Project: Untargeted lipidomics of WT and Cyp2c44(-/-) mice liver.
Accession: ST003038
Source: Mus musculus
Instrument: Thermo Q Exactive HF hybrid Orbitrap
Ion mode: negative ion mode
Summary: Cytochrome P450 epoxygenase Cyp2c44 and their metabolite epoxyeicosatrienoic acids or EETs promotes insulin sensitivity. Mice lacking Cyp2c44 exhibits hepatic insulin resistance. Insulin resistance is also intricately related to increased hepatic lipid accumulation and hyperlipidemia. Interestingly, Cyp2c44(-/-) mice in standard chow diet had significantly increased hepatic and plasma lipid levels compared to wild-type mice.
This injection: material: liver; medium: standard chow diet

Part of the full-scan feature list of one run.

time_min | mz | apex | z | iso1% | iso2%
7.00 | 818.5246 | 2.5e5 | - | - | -
7.00 | 213.1135 | 2.0e5 | - | - | -
7.01 | 477.3435 | 1.4e6 | - | - | -
7.01 | 830.5201 | 9.3e5 | 1 | 43 | -
7.01 | 451.3799 | 8.7e5 | - | - | -
7.01 | 852.5038 | 7.9e5 | 1 | 54 | -
7.01 | 874.5477 | 7.9e5 | - | - | -
7.01 | 345.1561 | 7.2e5 | - | - | -
7.01 | 323.2599 | 7.2e5 | - | - | -
7.01 | 625.5047 | 6.8e5 | 1 | 41 | -
7.01 | 331.1407 | 6.4e5 | - | - | -
7.01 | 329.1613 | 6.4e5 | - | - | -
7.01 | 419.1931 | 5.8e5 | - | - | -
7.01 | 389.1826 | 5.4e5 | - | - | -
7.01 | 373.1874 | 5.3e5 | - | - | -
7.01 | 317.1612 | 5.2e5 | - | - | -
7.01 | 359.1719 | 5.1e5 | - | - | -
7.01 | 387.1669 | 4.7e5 | - | - | -
7.01 | 369.3014 | 4.5e5 | - | - | -
7.01 | 667.5504 | 4.3e5 | - | - | -
7.01 | 417.1774 | 4.2e5 | - | - | -
7.01 | 479.3370 | 4.2e5 | - | - | -
7.01 | 353.1634 | 4.1e5 | - | - | -
7.01 | 709.5624 | 4.1e5 | - | - | -
7.01 | 333.1563 | 4.0e5 | - | - | -
7.01 | 373.1508 | 3.9e5 | - | - | -
7.01 | 431.2291 | 3.9e5 | - | - | -
7.01 | 403.1615 | 3.8e5 | - | - | -
7.01 | 461.2400 | 3.8e5 | - | - | -
7.01 | 343.1406 | 3.7e5 | - | - | -
7.01 | 379.2859 | 3.7e5 | - | - | -
7.01 | 401.1826 | 3.6e5 | - | - | -
7.01 | 447.2241 | 3.5e5 | - | - | -
7.01 | 391.1620 | 3.4e5 | - | - | -
7.01 | 737.5575 | 3.2e5 | - | - | -
7.01 | 435.1875 | 3.2e5 | - | - | -
7.01 | 489.2348 | 3.0e5 | - | - | -
7.01 | 683.5458 | 2.9e5 | - | - | -
7.01 | 445.2087 | 2.9e5 | - | - | -
7.01 | 447.1881 | 2.8e5 | - | - | -
7.01 | 449.2038 | 2.7e5 | - | - | -
7.01 | 345.1198 | 2.7e5 | - | - | -
7.01 | 505.2661 | 2.6e5 | - | - | -
7.01 | 580.5024 | 2.6e5 | - | - | -
7.01 | 473.3644 | 2.6e5 | - | - | -
7.01 | 419.2294 | 2.5e5 | - | - | -
7.01 | 457.2084 | 2.5e5 | - | - | -
7.01 | 619.4946 | 2.4e5 | - | - | -
7.01 | 285.1712 | 2.4e5 | - | - | -
7.01 | 481.3546 | 2.4e5 | - | - | -
7.01 | 535.4726 | 2.4e5 | - | - | -
7.01 | 429.2133 | 2.3e5 | - | - | -
7.01 | 389.1461 | 2.3e5 | - | - | -
7.01 | 441.3594 | 2.3e5 | - | - | -
7.01 | 459.2972 | 2.2e5 | - | - | -
7.01 | 637.4318 | 2.2e5 | - | - | -
7.01 | 399.1668 | 2.2e5 | - | - | -
7.01 | 293.1794 | 2.1e5 | - | - | -
7.01 | 779.6045 | 2.0e5 | - | - | -
7.01 | 269.2126 | 2.0e5 | - | - | -
7.01 | 291.1453 | 1.9e5 | - | - | -
7.01 | 297.0986 | 1.9e5 | - | - | -
7.01 | 611.5242 | 1.9e5 | - | - | -
7.03 | 535.4375 | 1.1e6 | 1 | 40 | -
7.03 | 862.5101 | 9.5e5 | 1 | 54 | -
7.03 | 521.4575 | 7.1e5 | - | - | -
7.03 | 313.2757 | 6.0e5 | - | - | -
7.03 | 637.5050 | 5.6e5 | - | - | -
7.03 | 367.3219 | 5.6e5 | - | - | -
7.03 | 635.4170 | 4.6e5 | - | - | -
7.03 | 639.4062 | 4.0e5 | - | - | -
7.03 | 229.1082 | 3.9e5 | - | - | -
7.03 | 471.3329 | 3.7e5 | - | - | -
7.03 | 417.2137 | 3.6e5 | - | - | -
7.03 | 417.2865 | 3.6e5 | - | - | -
7.03 | 575.4680 | 3.4e5 | - | - | -
7.03 | 872.5306 | 3.1e5 | - | - | -
7.03 | 365.3063 | 3.0e5 | - | - | -
7.03 | 666.5398 | 2.7e5 | - | - | -
7.03 | 699.4333 | 2.7e5 | - | - | -
7.03 | 385.1875 | 2.7e5 | - | - | -
7.03 | 669.4572 | 2.7e5 | - | - | -
7.03 | 793.4855 | 2.3e5 | - | - | -
7.03 | 653.3726 | 2.3e5 | - | - | -
7.03 | 461.2037 | 2.2e5 | - | - | -
7.03 | 441.3236 | 2.0e5 | - | - | -
7.03 | 341.1250 | 2.0e5 | - | - | -
7.03 | 749.5945 | 1.7e5 | - | - | -
7.05 | 622.4094 | 1.1e6 | - | - | -
7.05 | 838.5241 | 7.8e5 | 1 | 45 | -
7.05 | 651.4477 | 7.2e5 | 1 | 38 | -
7.05 | 881.4980 | 5.7e5 | 1 | 62 | -
7.05 | 393.2656 | 3.4e5 | - | - | -
7.05 | 255.1242 | 1.9e5 | - | - | -
7.06 | 854.5190 | 1.0e6 | 1 | 54 | -
7.06 | 665.4268 | 1.0e6 | 1 | 40 | -
7.06 | 282.4250 | 9.2e5 | - | - | -
7.06 | 877.5090 | 4.6e5 | 1 | 54 | -
7.06 | 509.3293 | 3.8e5 | - | - | -
7.06 | 826.5258 | 2.6e5 | - | - | -
7.08 | 813.4721 | 1.5e6 | 1 | 52 | -
7.08 | 488.3418 | 1.4e6 | - | - | -
7.08 | 836.5102 | 1.2e6 | 1 | 45 | -
7.08 | 319.2647 | 1.1e6 | - | - | -
7.08 | 772.5134 | 1.1e6 | - | - | -
7.08 | 828.5034 | 1.0e6 | 1 | 37 | -
7.08 | 746.4981 | 9.8e5 | 1 | 39 | -
7.08 | 649.4321 | 9.4e5 | 1 | 52 | -
7.08 | 478.3307 | 9.2e5 | - | - | -
7.08 | 770.4981 | 8.6e5 | 1 | 57 | -
7.08 | 367.2859 | 8.2e5 | - | - | -
7.08 | 744.4827 | 7.5e5 | 1 | 44 | -
7.08 | 265.1482 | 7.4e5 | - | - | -
7.08 | 898.5497 | 7.2e5 | - | - | -
7.08 | 375.1668 | 6.7e5 | - | - | -
7.08 | 477.3040 | 6.3e5 | - | - | -
7.08 | 403.1977 | 6.1e5 | - | - | -
7.08 | 653.5355 | 5.6e5 | - | - | -
7.08 | 433.2089 | 5.4e5 | - | - | -
7.08 | 477.2347 | 5.1e5 | - | - | -
7.08 | 792.4826 | 5.1e5 | - | - | -
7.08 | 683.4383 | 5.1e5 | - | - | -
7.08 | 866.5169 | 4.8e5 | - | - | -
7.08 | 475.2184 | 4.4e5 | - | - | -
7.08 | 541.3749 | 4.3e5 | - | - | -
7.08 | 707.5470 | 4.1e5 | - | - | -
7.08 | 681.4215 | 4.0e5 | - | - | -
7.08 | 347.1355 | 4.0e5 | - | - | -
7.08 | 375.2030 | 4.0e5 | - | - | -
7.08 | 425.3650 | 4.0e5 | - | - | -
7.08 | 333.1200 | 4.0e5 | - | - | -
7.08 | 597.5087 | 3.8e5 | - | - | -
7.08 | 391.1982 | 3.7e5 | - | - | -
7.08 | 624.4926 | 3.6e5 | - | - | -
7.08 | 459.2243 | 3.6e5 | - | - | -
7.08 | 423.3508 | 3.6e5 | - | - | -
7.08 | 315.1819 | 3.6e5 | - | - | -
7.08 | 271.2281 | 3.4e5 | - | - | -
7.08 | 914.5412 | 3.4e5 | - | - | -
7.08 | 695.5467 | 3.3e5 | - | - | -
7.08 | 633.4372 | 3.3e5 | - | - | -
7.08 | 357.1929 | 3.2e5 | - | - | -
7.08 | 465.3951 | 3.2e5 | - | - | -
7.08 | 739.5736 | 3.1e5 | - | - | -
7.08 | 359.1357 | 3.1e5 | - | - | -
7.08 | 415.1985 | 3.1e5 | - | - | -
7.08 | 587.4320 | 3.0e5 | - | - | -
7.08 | 463.2194 | 2.8e5 | - | - | -
7.08 | 445.2451 | 2.7e5 | - | - | -
7.08 | 489.2708 | 2.7e5 | - | - | -
7.08 | 583.4940 | 2.7e5 | - | - | -
7.08 | 638.5083 | 2.5e5 | - | - | -
7.08 | 822.4918 | 2.5e5 | - | - | -
7.08 | 415.2343 | 2.4e5 | - | - | -
7.08 | 870.5131 | 2.4e5 | - | - | -
7.08 | 768.4827 | 2.2e5 | - | - | -
7.10 | 299.2598 | 1.4e6 | - | - | -
7.10 | 497.4583 | 1.3e6 | - | - | -
7.10 | 577.4833 | 7.6e5 | 1 | 53 | -
7.10 | 663.4114 | 7.5e5 | 1 | 50 | -
7.10 | 667.4423 | 6.6e5 | - | - | -
7.10 | 786.4933 | 6.4e5 | - | - | -
7.10 | 651.5205 | 6.3e5 | 1 | 47 | -
7.10 | 311.1696 | 6.3e5 | - | - | -
7.10 | 555.4631 | 6.3e5 | - | - | -
7.10 | 610.5133 | 6.0e5 | - | - | -
7.10 | 681.5309 | 5.1e5 | - | - | -
7.10 | 950.5324 | 4.6e5 | - | - | -
7.10 | 387.2032 | 4.6e5 | - | - | -
7.10 | 667.4784 | 4.5e5 | - | - | -
7.10 | 889.5088 | 4.3e5 | - | - | -
7.10 | 596.4983 | 4.0e5 | - | - | -
7.10 | 297.1535 | 3.9e5 | - | - | -
7.10 | 721.5625 | 2.9e5 | - | - | -
7.10 | 435.2240 | 2.8e5 | - | - | -
7.10 | 385.1511 | 2.5e5 | - | - | -
7.10 | 647.4175 | 2.5e5 | - | - | -
7.10 | 217.0720 | 1.7e5 | - | - | -
7.12 | 325.2755 | 1.4e6 | - | - | -
7.12 | 623.4149 | 9.6e5 | - | - | -
7.12 | 325.1850 | 8.4e5 | - | - | -
7.12 | 971.5061 | 6.5e5 | - | - | -
7.12 | 497.3496 | 4.8e5 | - | - | -
7.12 | 713.5211 | 4.4e5 | - | - | -
7.12 | 900.5628 | 3.4e5 | - | - | -
7.12 | 904.5924 | 2.0e5 | - | - | -
7.14 | 533.2916 | 1.4e6 | - | - | -
7.14 | 858.4778 | 3.3e5 | - | - | -
7.16 | 534.3573 | 9.5e5 | - | - | -
7.18 | 949.5294 | 1.0e6 | - | - | -
7.18 | 619.4214 | 6.0e5 | - | - | -
7.18 | 738.4729 | 4.9e5 | 1 | 46 | -
7.18 | 981.5201 | 4.2e5 | 1 | 61 | -
7.18 | 227.1292 | 1.5e5 | - | - | -
7.20 | 439.4165 | 1.5e6 | 1 | 26 | -
7.20 | 407.1903 | 1.4e6 | - | - | -
7.20 | 810.4938 | 1.3e6 | 1 | 45 | -
7.20 | 609.5100 | 1.3e6 | - | - | -
7.20 | 507.4423 | 1.3e6 | - | - | -
7.20 | 353.2706 | 1.0e6 | - | - | -
